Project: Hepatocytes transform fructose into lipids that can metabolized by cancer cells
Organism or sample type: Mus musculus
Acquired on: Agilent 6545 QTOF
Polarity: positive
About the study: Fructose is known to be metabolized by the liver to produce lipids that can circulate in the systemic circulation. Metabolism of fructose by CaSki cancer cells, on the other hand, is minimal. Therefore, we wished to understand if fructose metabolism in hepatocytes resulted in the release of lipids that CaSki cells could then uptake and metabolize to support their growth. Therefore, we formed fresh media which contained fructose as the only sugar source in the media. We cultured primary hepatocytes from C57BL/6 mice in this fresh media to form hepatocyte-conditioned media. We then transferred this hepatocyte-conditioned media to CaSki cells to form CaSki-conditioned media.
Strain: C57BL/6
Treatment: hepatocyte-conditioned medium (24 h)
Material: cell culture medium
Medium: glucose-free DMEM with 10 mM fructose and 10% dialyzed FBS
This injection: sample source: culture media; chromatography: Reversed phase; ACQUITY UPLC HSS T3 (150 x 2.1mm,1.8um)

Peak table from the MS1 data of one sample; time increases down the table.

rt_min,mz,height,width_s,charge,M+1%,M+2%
14.64,776.2,3.6e2,3,-,-,-
14.65,456.8,3.4e2,14,-,-,-
14.66,803.2,3.9e2,4,-,-,-
14.66,777.2,3.2e2,2,-,-,-
14.69,304.3,3.1e2,5,-,-,-
14.70,606.5,4.2e2,3,-,-,-
14.70,660.8,4.0e2,24,-,-,-
14.70,519.4,3.2e2,5,-,-,-
14.73,748.5,2.8e2,3,-,-,-
14.75,236.9,3.5e2,3,-,-,-
14.76,286.9,5.6e2,181,-,-,-
14.80,621.6,3.7e2,4,-,-,-
14.82,652.4,4.6e2,4,-,-,-
14.83,727.7,3.6e2,3,-,-,-
14.83,716.4,3.4e2,5,-,-,-
14.84,780.6,5.3e2,13,-,-,-
14.84,639.4,4.4e2,6,-,-,-
14.85,760.5,3.7e2,13,-,-,-
14.89,284.3,3.7e2,15,-,-,-
14.89,892.5,3.3e2,16,-,-,-
14.93,760.5,4.2e2,7,-,-,-
14.93,435.4,4.0e2,3,-,-,-
14.94,716.4,4.2e2,2,-,-,-
14.94,449.4,3.1e2,6,-,-,-
14.95,697.5,5.1e2,6,-,-,-
14.97,754.6,4.9e2,5,-,-,-
14.98,653.4,4.1e2,4,-,-,-
14.98,936.6,2.7e2,4,-,-,-
15.03,449.4,3.5e2,5,-,-,-
15.03,704.5,3.3e2,8,-,-,-
15.07,660.8,3.3e2,5,-,-,-
15.08,224.9,5.2e2,83,-,-,-
15.16,227.0,3.8e2,7,-,-,-
15.17,704.5,3.0e2,6,-,-,-
15.18,284.3,3.3e2,22,-,-,-
15.18,682.8,3.1e2,2,-,-,-
15.19,660.8,2.8e2,4,-,-,-
15.21,736.6,4.3e2,14,-,-,-
15.21,760.5,3.9e2,14,-,-,-
15.21,744.5,3.3e2,2,-,-,-
15.22,892.5,2.8e2,9,-,-,-
15.23,484.4,3.3e2,5,-,-,-
15.28,616.5,4.7e2,35,-,-,-
15.31,447.3,3.7e2,5,-,-,-
15.36,569.4,3.2e2,4,-,-,-
15.37,760.5,4.1e2,20,-,-,-
15.37,892.5,3.6e2,8,-,-,-
15.37,484.4,3.0e2,9,-,-,-
15.41,332.9,2.4e2,3,-,-,-
15.42,422.4,3.3e2,5,-,-,-
15.46,440.4,2.9e2,5,-,-,-
15.49,660.5,4.2e2,49,-,-,-
15.51,447.3,3.6e2,8,-,-,-
15.52,502.4,5.8e2,6,-,-,-
15.52,542.4,3.1e2,4,-,-,-
15.53,716.4,2.7e2,7,-,-,-
15.54,486.4,3.9e2,2,-,-,-
15.54,551.5,3.0e2,4,-,-,-
15.56,464.4,3.6e2,3,-,-,-
15.66,484.4,2.7e2,3,-,-,-
15.71,716.4,3.2e2,9,-,-,-
15.72,936.6,3.1e2,5,-,-,-
15.72,440.4,2.8e2,5,-,-,-
15.73,704.5,2.8e2,7,-,-,-
15.76,748.5,2.8e2,8,-,-,-
15.80,288.9,4.3e2,5,-,-,-
15.81,704.5,3.2e2,4,-,-,-
15.81,284.3,3.6e2,9,-,-,-
15.86,318.3,4.5e2,5,-,-,-
15.88,465.4,5.2e2,6,-,-,-
15.91,488.4,3.6e2,3,-,-,-
15.95,284.3,3.5e2,6,-,-,-
15.96,704.5,3.4e2,5,-,-,-
15.96,224.9,4.3e2,9,-,-,-
15.99,852.7,4.5e2,10,-,-,-
16.02,892.5,3.7e2,6,-,-,-
16.02,440.4,3.5e2,2,-,-,-
16.09,660.5,3.8e2,59,-,-,-
16.12,704.5,2.7e2,4,-,-,-
16.14,716.4,3.2e2,12,-,-,-
16.19,748.5,2.9e2,3,-,-,-
16.20,284.3,3.5e2,9,-,-,-
16.20,704.5,2.6e2,3,-,-,-
16.22,892.5,3.2e2,3,-,-,-
16.22,440.4,2.9e2,3,-,-,-
16.25,760.5,4.1e2,59,-,-,-
16.25,808.7,4.4e2,8,-,-,-
16.25,164.9,4.0e2,4,-,-,-
16.26,332.3,3.8e2,6,-,-,-
16.34,572.4,4.7e2,209,-,-,-
16.39,284.3,3.2e2,13,-,-,-
16.39,849.5,3.1e2,3,-,-,-
16.39,673.5,5.9e2,18,-,-,-
16.39,528.4,4.5e2,143,-,-,-
16.46,440.4,3.0e2,7,-,-,-
16.47,695.5,2.6e2,4,-,-,-
16.48,704.5,3.4e2,4,-,-,-
16.48,332.3,2.8e2,5,-,-,-
16.51,484.4,3.7e2,17,-,-,-
16.53,764.6,3.9e2,10,-,-,-
16.58,716.4,3.7e2,30,-,-,-
16.60,864.5,2.6e2,3,-,-,-
16.63,304.3,4.1e2,10,-,-,-
16.63,515.4,3.1e2,5,-,-,-
16.63,369.4,5.5e2,5,-,-,-
16.63,677.6,4.0e2,12,-,-,-
16.63,501.4,3.8e2,5,-,-,-
16.63,390.4,3.2e2,3,-,-,-
16.65,440.4,2.5e2,4,-,-,-
16.70,540.4,2.7e2,3,-,-,-
16.71,418.9,3.3e2,7,-,-,-
16.72,322.9,3.1e2,3,-,-,-
16.74,634.5,2.5e2,4,-,-,-
16.75,616.5,5.2e2,140,-,-,-
16.75,358.3,3.4e2,4,-,-,-
16.82,748.5,2.7e2,6,-,-,-
16.83,484.4,3.9e2,6,-,-,-
16.86,892.5,3.8e2,36,-,-,-
16.88,848.5,4.8e2,116,-,-,-
16.91,288.9,3.8e2,7,-,-,-
16.93,304.3,3.7e2,9,-,-,-
16.93,700.4,2.7e2,4,-,-,-
16.95,418.9,3.2e2,7,-,-,-
16.98,164.9,2.8e2,5,-,-,-
17.02,288.9,4.0e2,9,-,-,-
17.03,751.5,5.0e2,9,-,-,-
17.04,925.3,4.7e2,4,-,-,-
17.05,926.3,5.7e2,4,-,-,-
17.05,746.6,2.9e2,5,-,-,-
17.07,346.3,5.1e2,7,-,-,-
17.07,1199.8,4.6e2,4,1,83,-
17.07,597.5,4.3e2,3,-,-,-
17.08,566.6,5.7e2,5,-,-,-
17.08,651.6,4.5e2,9,-,-,-
17.09,686.6,4.1e2,6,-,-,-
17.09,648.6,3.9e2,3,-,-,-
17.09,198.2,3.9e2,5,-,-,-
17.09,440.4,3.4e2,19,-,-,-
17.09,311.3,3.3e2,4,-,-,-
17.10,590.6,4.9e2,2,-,-,-
17.10,748.5,3.0e2,5,-,-,-
17.11,462.8,4.0e2,7,-,-,-
17.11,484.4,3.8e2,14,-,-,-
17.12,563.6,5.9e2,8,1,56,-
17.12,781.6,4.9e2,7,-,-,-
17.12,778.6,3.6e2,5,-,-,-
17.12,156.1,4.6e2,6,-,-,-
17.12,440.9,4.0e2,8,-,-,-
17.12,164.9,2.6e2,5,-,-,-
17.13,285.3,4.9e2,7,-,-,-
17.13,772.6,4.4e2,9,-,-,-
17.13,660.5,3.9e2,15,-,-,-
17.14,704.5,3.5e2,39,-,-,-
17.14,936.6,3.4e2,5,-,-,-
17.24,462.8,3.8e2,5,-,-,-
17.26,288.9,3.2e2,5,-,-,-
17.26,634.5,3.2e2,4,-,-,-
17.27,694.5,5.2e2,4,-,-,-
17.27,708.5,3.3e2,3,-,-,-
17.29,346.3,3.1e2,3,-,-,-
17.30,864.5,2.3e2,4,-,-,-
17.31,665.6,5.2e2,14,-,-,-
17.32,484.4,3.9e2,22,-,-,-
17.32,286.9,3.8e2,8,-,-,-
17.32,284.3,4.6e2,7,-,-,-
17.32,650.6,4.1e2,4,-,-,-
17.32,552.4,3.8e2,5,-,-,-
17.32,716.4,3.5e2,36,-,-,-
17.34,651.6,3.7e2,4,-,-,-
17.36,892.5,4.5e2,48,-,-,-
17.39,673.5,5.0e2,6,-,-,-
17.39,760.6,4.9e2,11,1,63,-
17.39,202.9,3.8e2,4,-,-,-
17.41,660.5,4.2e2,20,-,-,-
17.41,687.6,3.7e2,7,-,-,-
17.41,286.9,2.8e2,4,-,-,-
17.43,288.9,4.6e2,10,-,-,-
17.43,462.8,3.1e2,3,-,-,-
17.47,530.4,5.3e2,8,-,-,-
17.50,286.9,4.9e2,6,-,-,-
17.51,440.4,3.1e2,8,-,-,-
17.53,810.6,3.9e2,5,-,-,-
17.54,520.4,3.2e2,4,-,-,-
17.56,462.8,2.9e2,2,-,-,-
17.59,492.4,3.9e2,4,-,-,-
17.62,202.9,5.0e2,13,-,-,-
17.65,484.4,3.4e2,17,-,-,-
17.66,283.3,5.8e2,2,-,-,-
17.75,304.3,2.9e2,4,-,-,-
17.76,716.4,2.6e2,3,-,-,-
17.80,936.6,3.2e2,6,-,-,-
17.81,660.5,3.8e2,8,-,-,-
17.85,286.9,2.6e2,3,-,-,-
17.86,528.4,4.6e2,9,-,-,-
17.88,748.5,3.8e2,7,-,-,-
17.92,708.3,2.8e2,4,-,-,-
17.92,284.3,2.6e2,3,-,-,-
17.98,528.4,4.8e2,28,-,-,-
17.98,484.4,3.6e2,12,-,-,-
17.99,786.6,3.6e2,5,-,-,-
